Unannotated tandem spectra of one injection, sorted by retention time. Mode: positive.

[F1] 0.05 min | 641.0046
(247.0145 | 29)
(268.9888 | 29)
(410.8356 | 30)
(444.8270 | 28)
(477.0570 | 30)
(499.9753 | 39)
(523.2360 | 27)
(527.9656 | 26)
(552.1381 | 25)
(602.0233 | 100)

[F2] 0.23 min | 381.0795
(365.1032 | 2)
(381.0796 | 100)

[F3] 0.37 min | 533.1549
(182.0333 | 21)
(191.0381 | 31)
(200.0439 | 20)
(263.0595 | 23)
(272.0645 | 41)
(281.0697 | 22)
(321.0502 | 15)
(344.0882 | 16)
(353.0906 | 43)
(362.0966 | 100)

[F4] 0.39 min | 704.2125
(145.0489 | 5)
(163.0600 | 14)
(325.1123 | 6)
(353.0899 | 6)
(362.0964 | 35)
(365.1047 | 100)
(366.1086 | 6)

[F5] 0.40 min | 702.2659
(145.0496 | 17)
(163.0595 | 49)
(272.0638 | 8)
(281.0697 | 5)
(325.1118 | 20)
(343.1219 | 5)
(353.0919 | 18)
(362.0966 | 100)
(363.0990 | 4)
(365.1044 | 12)

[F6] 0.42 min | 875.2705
(353.0924 | 6)
(362.0969 | 100)
(363.0985 | 8)
(533.1544 | 11)
(533.6551 | 6)

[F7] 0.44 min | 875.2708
(353.0902 | 5)
(362.0963 | 100)
(363.0986 | 11)
(533.1533 | 11)
(533.6570 | 5)

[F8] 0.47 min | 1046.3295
(362.0961 | 100)
(363.1009 | 6)
(365.1046 | 12)
(533.1544 | 37)
(533.6579 | 17)
(534.1608 | 4)

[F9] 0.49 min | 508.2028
(120.0803 | 100)
(121.0843 | 7)
(131.0484 | 5)
(149.0600 | 4)
(166.0863 | 66)
(167.0912 | 8)
(365.1036 | 11)

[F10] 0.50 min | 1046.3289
(163.0603 | 6)
(325.1145 | 4)
(362.0965 | 100)
(363.1002 | 11)
(365.1055 | 16)
(533.1536 | 40)
(533.6557 | 18)
(534.1636 | 6)

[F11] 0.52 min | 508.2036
(120.0805 | 100)
(149.0603 | 10)
(166.0865 | 54)
(167.0893 | 14)
(365.1039 | 15)

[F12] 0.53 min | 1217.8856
(325.1165 | 8)
(343.1215 | 9)
(362.0966 | 100)
(363.0970 | 10)
(365.1074 | 6)
(533.1546 | 98)
(533.6561 | 47)
(534.1561 | 24)
(704.2090 | 12)
(876.2965 | 7)

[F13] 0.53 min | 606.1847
(263.0604 | 13)
(264.0664 | 28)
(272.0676 | 19)
(281.0744 | 14)
(321.0468 | 10)
(353.0906 | 29)
(354.0977 | 8)
(362.0968 | 100)
(363.0977 | 13)
(435.1263 | 8)

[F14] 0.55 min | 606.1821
(191.0342 | 18)
(200.0437 | 29)
(264.0679 | 47)
(272.0627 | 57)
(281.0681 | 18)
(344.0844 | 23)
(353.0895 | 73)
(362.0941 | 100)
(365.1023 | 19)
(435.1239 | 48)

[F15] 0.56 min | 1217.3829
(325.1159 | 8)
(362.0971 | 100)
(363.1047 | 6)
(365.1048 | 10)
(533.1556 | 93)
(533.6556 | 36)
(534.1597 | 13)
(534.6619 | 6)
(704.2133 | 13)
(704.7119 | 9)

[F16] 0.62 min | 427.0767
(170.9950 | 20)
(177.0022 | 15)
(185.0176 | 12)
(195.0003 | 22)
(201.0066 | 19)
(219.0191 | 21)
(237.0306 | 12)
(261.0284 | 60)
(279.0393 | 100)
(297.0427 | 13)

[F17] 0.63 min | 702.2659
(145.0488 | 12)
(163.0597 | 33)
(272.0627 | 9)
(281.0713 | 10)
(325.1138 | 13)
(343.1238 | 5)
(353.0914 | 12)
(362.0963 | 100)
(363.0981 | 7)
(365.1057 | 16)

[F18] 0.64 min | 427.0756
(170.9996 | 25)
(189.0069 | 13)
(201.0061 | 17)
(203.0260 | 19)
(213.0056 | 12)
(237.0256 | 13)
(261.0270 | 75)
(279.0371 | 100)
(297.0497 | 18)
(353.0926 | 12)

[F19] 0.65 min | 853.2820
(168.0638 | 11)
(204.0884 | 11)
(233.0748 | 5)
(337.0169 | 4)
(366.1446 | 7)
(435.1513 | 4)
(511.1616 | 100)
(511.2361 | 6)
(512.1663 | 22)

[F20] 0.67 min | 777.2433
(157.0879 | 7)
(264.0631 | 8)
(277.0024 | 16)
(321.0487 | 9)
(362.0990 | 100)
(365.1096 | 9)
(397.0446 | 12)
(433.0189 | 26)
(435.0160 | 8)
(435.1279 | 54)

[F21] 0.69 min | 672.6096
(182.0319 | 20)
(191.0378 | 22)
(272.0653 | 22)
(279.0387 | 21)
(332.0932 | 13)
(344.0820 | 11)
(353.0875 | 44)
(362.0955 | 100)
(365.1063 | 14)
(622.0300 | 20)

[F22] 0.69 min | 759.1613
(261.0312 | 27)
(279.0409 | 42)
(303.0333 | 11)
(321.0514 | 84)
(343.9525 | 10)
(365.1095 | 23)
(417.0465 | 36)
(435.0541 | 32)
(483.0996 | 100)
(603.1428 | 58)

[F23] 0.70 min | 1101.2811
(365.1063 | 25)
(435.0563 | 25)
(437.0576 | 16)
(483.1103 | 23)
(603.1418 | 100)
(604.1456 | 24)
(605.1485 | 9)
(723.1857 | 16)
(759.1639 | 44)
(761.1564 | 17)

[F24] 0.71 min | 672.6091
(182.0323 | 20)
(191.0408 | 41)
(200.0430 | 11)
(263.0542 | 15)
(272.0668 | 38)
(281.0694 | 17)
(321.0492 | 12)
(353.0898 | 12)
(362.0976 | 100)
(622.0282 | 12)

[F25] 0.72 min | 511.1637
(261.0228 | 17)
(279.0364 | 36)
(321.0504 | 10)
(326.0114 | 8)
(365.1064 | 100)
(366.1134 | 11)
(417.0463 | 10)
(435.0506 | 9)
(437.0491 | 7)
(511.1669 | 87)

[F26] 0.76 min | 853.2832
(168.0704 | 8)
(204.0846 | 28)
(221.0551 | 8)
(335.9991 | 6)
(365.1038 | 22)
(366.1469 | 12)
(511.1618 | 100)
(512.1660 | 28)
(513.2062 | 7)
(783.1025 | 5)

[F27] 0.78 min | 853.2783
(204.0841 | 20)
(235.1039 | 7)
(355.9903 | 9)
(365.1078 | 26)
(367.1764 | 7)
(469.0030 | 6)
(511.1661 | 100)
(512.1671 | 19)
(554.0219 | 7)
(650.1403 | 6)

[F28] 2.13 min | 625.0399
(393.9684 | 5)
(475.9950 | 4)
(477.9873 | 6)
(540.0054 | 13)
(558.0188 | 4)
(622.0281 | 100)
(623.0327 | 33)

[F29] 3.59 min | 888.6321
(120.0811 | 14)
(183.1507 | 22)
(189.1257 | 14)
(191.1164 | 13)
(211.1427 | 39)
(219.1206 | 11)
(286.1762 | 100)
(287.1798 | 17)
(676.3284 | 8)
(774.7067 | 6)

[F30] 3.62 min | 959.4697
(183.1481 | 26)
(184.1539 | 4)
(189.1240 | 9)
(211.1435 | 30)
(286.1759 | 100)
(287.1805 | 18)
(385.2474 | 6)
(858.3972 | 6)
(858.9124 | 5)

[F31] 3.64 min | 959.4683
(183.1494 | 26)
(184.1537 | 4)
(189.1230 | 5)
(211.1440 | 26)
(212.1486 | 4)
(286.1762 | 100)
(287.1781 | 16)
(385.2426 | 8)
(858.4041 | 8)
(858.8988 | 5)

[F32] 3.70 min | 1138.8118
(86.0969 | 8)
(189.1219 | 13)
(204.0880 | 7)
(211.1393 | 14)
(286.1758 | 100)
(287.1773 | 19)
(1038.2321 | 10)
(1038.5500 | 8)
(1043.7731 | 11)
(1138.8230 | 12)

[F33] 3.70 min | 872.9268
(157.1333 | 40)
(183.1481 | 34)
(185.1290 | 13)
(189.1238 | 8)
(211.1493 | 16)
(244.0948 | 6)
(286.1766 | 100)
(287.1793 | 12)
(428.2116 | 8)
(714.3790 | 8)

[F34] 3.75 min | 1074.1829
(86.0967 | 7)
(183.1485 | 15)
(189.1287 | 7)
(211.1440 | 29)
(244.0906 | 8)
(286.1759 | 100)
(287.1873 | 10)
(385.2457 | 9)
(939.7720 | 6)
(979.4615 | 6)

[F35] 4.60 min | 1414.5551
(183.1485 | 76)
(185.1665 | 31)
(211.1444 | 59)
(213.1566 | 71)
(226.1176 | 44)
(310.2144 | 100)
(423.2935 | 45)
(453.2413 | 40)
(552.3130 | 34)
(1414.5579 | 87)

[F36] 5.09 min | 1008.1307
(183.1486 | 55)
(198.1249 | 22)
(209.0912 | 17)
(211.1443 | 41)
(226.1196 | 100)
(323.1712 | 27)
(340.1559 | 16)
(354.1772 | 17)
(436.2519 | 21)
(453.2445 | 18)

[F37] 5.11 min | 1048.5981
(183.1488 | 49)
(197.1293 | 21)
(198.1228 | 21)
(211.1435 | 50)
(226.1192 | 100)
(227.1224 | 20)
(323.1734 | 24)
(354.1737 | 17)
(436.2554 | 22)
(697.3732 | 19)

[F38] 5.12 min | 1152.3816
(136.0785 | 27)
(183.1485 | 62)
(211.1424 | 56)
(226.1178 | 100)
(227.1268 | 26)
(323.1700 | 24)
(410.2392 | 23)
(436.2518 | 33)
(511.2881 | 25)
(598.3007 | 24)

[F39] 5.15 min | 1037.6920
(120.0817 | 16)
(169.1355 | 19)
(183.1470 | 27)
(198.1235 | 24)
(211.1432 | 73)
(226.1185 | 100)
(245.1307 | 17)
(340.1662 | 18)
(367.2338 | 22)
(410.2378 | 17)

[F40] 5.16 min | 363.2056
(98.9873 | 14)
(110.9780 | 8)
(131.0015 | 7)
(183.0682 | 11)
(188.9649 | 7)
(201.0790 | 15)
(219.0870 | 16)
(237.0997 | 100)
(238.1076 | 10)
(266.9312 | 7)

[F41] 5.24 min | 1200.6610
(110.0729 | 22)
(136.0740 | 23)
(183.1480 | 25)
(197.1293 | 22)
(211.1430 | 29)
(226.1189 | 100)
(323.1684 | 32)
(410.2406 | 41)
(436.2544 | 23)
(1143.6575 | 21)

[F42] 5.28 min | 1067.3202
(115.0874 | 27)
(183.1483 | 68)
(211.1443 | 32)
(226.1183 | 100)
(227.1221 | 20)
(268.1659 | 23)
(340.1877 | 27)
(367.2276 | 21)
(436.2551 | 24)
(624.3746 | 20)

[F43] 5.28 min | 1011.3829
(183.1481 | 71)
(211.1433 | 29)
(226.1183 | 100)
(227.1066 | 26)
(282.1811 | 26)
(323.1704 | 21)
(327.1635 | 20)
(454.2401 | 22)
(507.2181 | 24)
(677.3984 | 21)

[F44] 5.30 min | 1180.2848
(169.0970 | 29)
(169.1313 | 33)
(183.1496 | 84)
(211.1442 | 36)
(226.1174 | 100)
(268.1662 | 30)
(410.2446 | 32)
(436.2565 | 34)
(911.4983 | 38)
(1143.6504 | 31)

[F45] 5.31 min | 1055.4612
(183.1484 | 92)
(197.1298 | 40)
(203.1217 | 28)
(211.1433 | 50)
(226.1182 | 100)
(282.1849 | 31)
(323.1716 | 50)
(340.1659 | 30)
(511.2924 | 34)
(624.3696 | 27)

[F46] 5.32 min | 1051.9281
(110.0731 | 19)
(183.1481 | 53)
(211.1435 | 48)
(226.1179 | 100)
(323.1725 | 17)
(327.1665 | 24)
(354.1775 | 28)
(410.2400 | 20)
(436.2568 | 30)
(453.2437 | 19)

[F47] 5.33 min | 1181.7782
(169.1326 | 24)
(183.1493 | 26)
(211.1452 | 55)
(226.1180 | 100)
(268.1659 | 37)
(327.1682 | 39)
(410.2379 | 28)
(436.2553 | 63)
(453.2406 | 25)
(624.3761 | 28)

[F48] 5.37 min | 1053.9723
(136.0731 | 24)
(183.1494 | 50)
(211.1434 | 42)
(226.1184 | 100)
(245.1296 | 25)
(268.1631 | 31)
(323.1706 | 23)
(340.1623 | 35)
(354.1734 | 27)
(598.3019 | 20)

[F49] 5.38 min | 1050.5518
(110.0715 | 25)
(169.1333 | 26)
(183.1488 | 44)
(211.1421 | 74)
(226.1184 | 100)
(323.1724 | 35)
(367.2358 | 30)
(410.2390 | 25)
(436.2551 | 30)
(453.2464 | 24)

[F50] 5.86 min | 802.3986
(131.0008 | 4)
(151.0104 | 5)
(220.0371 | 26)
(250.0466 | 13)
(337.2712 | 100)
(338.2799 | 17)
(466.1315 | 12)
(556.2977 | 9)
(604.3247 | 5)

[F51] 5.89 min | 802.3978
(83.0866 | 5)
(203.0267 | 5)
(220.0376 | 16)
(250.0468 | 4)
(337.2736 | 100)
(338.2809 | 18)
(339.2839 | 4)
(382.0794 | 5)
(437.1911 | 5)
(448.1246 | 4)

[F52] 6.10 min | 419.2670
(211.0997 | 13)
(229.1110 | 20)
(247.1222 | 57)
(248.1233 | 7)
(265.1316 | 100)
(266.1355 | 6)
(283.1426 | 10)

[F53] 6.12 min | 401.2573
(211.1014 | 19)
(229.1104 | 24)
(247.1222 | 45)
(248.1247 | 4)
(265.1319 | 100)
(266.1319 | 7)
(283.1403 | 10)

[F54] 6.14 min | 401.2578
(211.0994 | 18)
(229.1123 | 29)
(247.0852 | 5)
(247.1210 | 79)
(248.1255 | 8)
(249.1573 | 7)
(265.1317 | 100)
(266.1366 | 12)
(283.1438 | 15)
(393.9691 | 6)

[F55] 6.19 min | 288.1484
(100.9902 | 10)
(146.9762 | 13)
(167.0254 | 7)
(211.0954 | 16)
(229.1109 | 10)
(247.1214 | 70)
(248.1250 | 12)
(265.1342 | 100)
(266.1339 | 19)
(268.0537 | 9)

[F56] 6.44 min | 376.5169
(149.0639 | 11)
(162.9639 | 10)
(203.1076 | 8)
(239.1353 | 23)
(257.1408 | 25)
(258.1443 | 13)
(275.1546 | 100)
(276.1590 | 21)
(293.1633 | 31)
(294.1707 | 10)

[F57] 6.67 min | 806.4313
(140.0718 | 15)
(152.0678 | 15)
(341.3061 | 100)
(342.3084 | 19)
(542.3217 | 25)
(560.3293 | 74)
(561.3356 | 35)
(590.3417 | 11)
(608.3555 | 17)
(770.3981 | 15)

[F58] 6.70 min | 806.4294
(106.0618 | 16)
(152.0707 | 25)
(341.3060 | 86)
(342.3176 | 11)
(542.3289 | 18)
(560.3297 | 100)
(561.3402 | 33)
(590.3388 | 10)
(608.3643 | 15)
(770.4283 | 10)

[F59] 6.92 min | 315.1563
(149.0614 | 11)
(239.1309 | 20)
(257.1428 | 27)
(271.0979 | 5)
(275.1525 | 100)
(276.1558 | 12)
(293.1612 | 48)
(294.1674 | 5)

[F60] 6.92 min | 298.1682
(127.0058 | 5)
(147.0290 | 5)
(239.1311 | 21)
(257.1399 | 16)
(275.1539 | 100)
(276.1576 | 16)
(279.1461 | 5)
(293.1647 | 30)
(294.1632 | 5)
(295.1675 | 6)

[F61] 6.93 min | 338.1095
(239.1288 | 22)
(255.1020 | 39)
(257.1427 | 31)
(269.0853 | 41)
(271.0973 | 43)
(273.1133 | 22)
(275.1525 | 100)
(291.1244 | 45)
(293.1628 | 19)
(309.1360 | 37)

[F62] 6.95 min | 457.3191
(239.1322 | 16)
(257.1424 | 26)
(275.1525 | 100)
(276.1568 | 14)
(277.1844 | 4)
(293.1631 | 40)
(294.1665 | 4)
(311.1756 | 5)

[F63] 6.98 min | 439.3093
(239.1323 | 12)
(257.1412 | 22)
(275.1526 | 100)
(276.1554 | 9)
(293.1636 | 35)
(311.1721 | 9)

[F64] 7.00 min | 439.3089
(239.1316 | 17)
(257.1422 | 25)
(258.1460 | 4)
(275.1534 | 100)
(276.1539 | 16)
(293.1663 | 37)
(311.1737 | 6)

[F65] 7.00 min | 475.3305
(239.1332 | 11)
(257.1425 | 37)
(275.1541 | 100)
(276.1573 | 20)
(293.1640 | 35)
(294.1609 | 5)
(311.1751 | 5)
(457.3210 | 5)

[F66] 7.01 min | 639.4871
(239.1322 | 9)
(257.1422 | 25)
(258.1436 | 4)
(275.1531 | 100)
(276.1598 | 15)
(293.1630 | 54)
(294.1670 | 9)
(311.1721 | 6)
(439.3169 | 5)
(457.3180 | 6)

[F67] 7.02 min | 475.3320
(239.1313 | 20)
(257.1430 | 21)
(275.1524 | 100)
(276.1563 | 8)
(293.1624 | 45)
(294.1671 | 5)
(311.1686 | 5)

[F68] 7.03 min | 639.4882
(239.1327 | 12)
(257.1428 | 22)
(275.1527 | 100)
(276.1573 | 11)
(293.1640 | 39)
(294.1656 | 9)
(457.3297 | 4)

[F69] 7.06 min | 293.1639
(239.1303 | 22)
(257.1430 | 18)
(258.1452 | 6)
(275.1517 | 100)
(276.1565 | 13)
(277.1863 | 5)
(293.1623 | 24)

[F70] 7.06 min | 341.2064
(149.0118 | 9)
(174.9914 | 11)
(186.9869 | 8)
(190.9989 | 9)
(200.9921 | 9)
(239.1319 | 19)
(257.1404 | 28)
(275.1535 | 100)
(276.1546 | 33)
(293.1641 | 60)

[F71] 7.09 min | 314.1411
(149.0134 | 8)
(239.1322 | 22)
(240.1331 | 10)
(257.1414 | 35)
(258.1405 | 11)
(271.1216 | 8)
(275.1519 | 100)
(276.1579 | 11)
(291.1272 | 8)
(293.1619 | 45)

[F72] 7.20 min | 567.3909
(267.1652 | 10)
(283.1579 | 24)
(285.1734 | 20)
(301.1672 | 53)
(302.1776 | 9)
(303.1833 | 100)
(304.1878 | 20)
(321.1950 | 20)
(359.2065 | 12)
(567.3965 | 18)

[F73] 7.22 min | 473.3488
(149.0115 | 22)
(167.0231 | 35)
(217.1264 | 58)
(223.0492 | 72)
(267.1634 | 21)
(285.1745 | 21)
(303.1847 | 100)
(322.2253 | 43)
(359.2104 | 66)
(377.2210 | 48)

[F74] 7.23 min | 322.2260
(109.1009 | 11)
(131.0017 | 23)
(149.0106 | 17)
(167.0225 | 38)
(223.0473 | 20)
(267.1628 | 30)
(285.1725 | 29)
(285.2409 | 22)
(303.1835 | 100)
(304.1896 | 10)

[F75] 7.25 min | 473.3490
(112.0275 | 25)
(131.0011 | 26)
(149.0130 | 27)
(167.0231 | 42)
(217.1267 | 48)
(223.0498 | 60)
(303.1838 | 100)
(322.2257 | 46)
(359.2095 | 60)
(377.2206 | 42)

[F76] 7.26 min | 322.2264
(95.0862 | 8)
(131.0027 | 28)
(149.0101 | 24)
(167.0240 | 23)
(223.0460 | 20)
(267.1655 | 23)
(268.1644 | 10)
(285.1725 | 31)
(303.1836 | 100)
(304.1858 | 15)

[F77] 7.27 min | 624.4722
(322.2265 | 11)
(325.2348 | 43)
(477.9891 | 5)
(540.0055 | 13)
(558.0166 | 4)
(622.0291 | 100)

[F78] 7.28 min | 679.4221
(267.1618 | 15)
(285.1737 | 33)
(303.1853 | 100)
(321.1911 | 17)
(341.1968 | 36)
(359.2094 | 61)
(360.2159 | 10)
(395.1888 | 11)
(569.4078 | 21)
(587.4135 | 11)

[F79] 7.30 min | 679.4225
(184.0731 | 10)
(267.1631 | 12)
(285.1750 | 29)
(303.1855 | 100)
(304.1886 | 11)
(321.1949 | 15)
(341.1960 | 16)
(359.2100 | 49)
(375.2491 | 11)
(569.4083 | 18)

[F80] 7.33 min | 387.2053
(91.0540 | 5)
(112.0292 | 5)
(167.0258 | 5)
(267.1670 | 13)
(285.1739 | 22)
(303.1835 | 100)
(304.1845 | 18)
(321.1958 | 12)

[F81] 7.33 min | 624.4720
(325.2348 | 27)
(540.0055 | 14)
(622.0290 | 100)

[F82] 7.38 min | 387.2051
(267.1667 | 11)
(285.1722 | 21)
(286.1736 | 11)
(303.1822 | 100)
(304.1850 | 20)
(316.1676 | 8)
(321.1916 | 10)
(337.2096 | 9)
(385.2838 | 12)
(385.3200 | 9)

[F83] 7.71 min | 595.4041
(317.1787 | 84)
(318.1807 | 14)
(319.1606 | 6)
(335.1888 | 100)
(336.1915 | 18)
(337.1733 | 4)
(337.1886 | 4)

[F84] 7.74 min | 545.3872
(317.1795 | 74)
(318.1838 | 14)
(335.1896 | 100)
(336.1918 | 15)
(353.2006 | 6)

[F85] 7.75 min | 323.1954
(135.1161 | 12)
(150.1214 | 8)
(184.1660 | 6)
(223.1472 | 6)
(283.3186 | 6)
(285.1667 | 20)
(303.1826 | 100)
(304.1883 | 22)
(320.1663 | 9)
(321.2175 | 6)

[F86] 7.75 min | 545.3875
(317.1789 | 62)
(318.1834 | 9)
(335.1892 | 100)
(336.1941 | 16)

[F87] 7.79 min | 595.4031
(317.1790 | 97)
(318.1812 | 16)
(319.1599 | 5)
(320.1629 | 5)
(335.1906 | 100)
(336.1922 | 28)
(337.1650 | 9)
(344.1844 | 5)

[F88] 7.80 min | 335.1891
(131.0004 | 23)
(149.0592 | 12)
(157.0180 | 14)
(174.9894 | 16)
(181.0224 | 14)
(213.0368 | 11)
(317.1786 | 82)
(318.1791 | 14)
(333.1452 | 12)
(335.1929 | 100)

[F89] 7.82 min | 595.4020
(303.1953 | 14)
(313.2023 | 25)
(317.1797 | 32)
(319.1617 | 10)
(331.2138 | 100)
(332.2194 | 22)
(335.1889 | 52)
(337.1620 | 15)
(349.2288 | 17)
(387.2344 | 10)

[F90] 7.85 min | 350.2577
(95.0863 | 16)
(112.0269 | 26)
(131.0032 | 20)
(149.0135 | 15)
(167.0208 | 20)
(223.0515 | 30)
(295.1982 | 15)
(313.2085 | 31)
(331.2141 | 100)
(332.2167 | 22)

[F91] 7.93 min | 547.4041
(215.0148 | 7)
(217.0636 | 6)
(270.9847 | 5)
(293.1807 | 32)
(311.1889 | 100)
(312.1892 | 39)
(329.1998 | 86)
(329.2581 | 6)
(330.2099 | 13)
(493.9980 | 7)

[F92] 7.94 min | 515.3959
(112.0277 | 21)
(167.0216 | 27)
(223.0504 | 69)
(231.1430 | 45)
(295.1974 | 30)
(313.2042 | 34)
(331.2161 | 100)
(350.2558 | 89)
(387.2418 | 50)
(405.2550 | 28)

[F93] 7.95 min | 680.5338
(231.1422 | 7)
(350.2580 | 24)
(350.7594 | 10)
(353.2660 | 100)
(354.2695 | 8)

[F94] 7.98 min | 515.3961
(131.0026 | 22)
(149.0126 | 37)
(223.0486 | 80)
(231.1439 | 54)
(295.1931 | 23)
(313.2074 | 46)
(331.2169 | 100)
(350.2547 | 66)
(387.2384 | 45)
(405.2527 | 33)

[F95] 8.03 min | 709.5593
(353.2661 | 100)
(354.2696 | 12)
(379.2803 | 62)
(380.2861 | 11)
(381.2836 | 4)

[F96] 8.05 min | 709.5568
(349.2082 | 4)
(353.2667 | 100)
(354.2668 | 21)
(379.2815 | 84)
(379.3492 | 4)
(380.2871 | 24)

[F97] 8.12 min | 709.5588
(353.2665 | 41)
(354.2698 | 7)
(379.2817 | 100)
(380.2843 | 22)

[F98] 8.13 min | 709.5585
(353.2664 | 40)
(354.2690 | 6)
(379.2815 | 100)
(380.2859 | 23)

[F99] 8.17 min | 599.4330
(319.1946 | 29)
(320.1992 | 5)
(337.2051 | 100)
(338.2065 | 26)
(355.2159 | 21)
(356.2171 | 5)

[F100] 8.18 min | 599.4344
(319.1950 | 24)
(320.1956 | 6)
(337.2057 | 100)
(338.2092 | 15)
(355.2150 | 18)

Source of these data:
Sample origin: Homo sapiens
Acquired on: maXis
Sample: clinical group: healthy; material: breast milk; extract: methanol-water (4:1); method: positive ESI, C18 RP-UPLC, maXis Impact, 5 uL injection
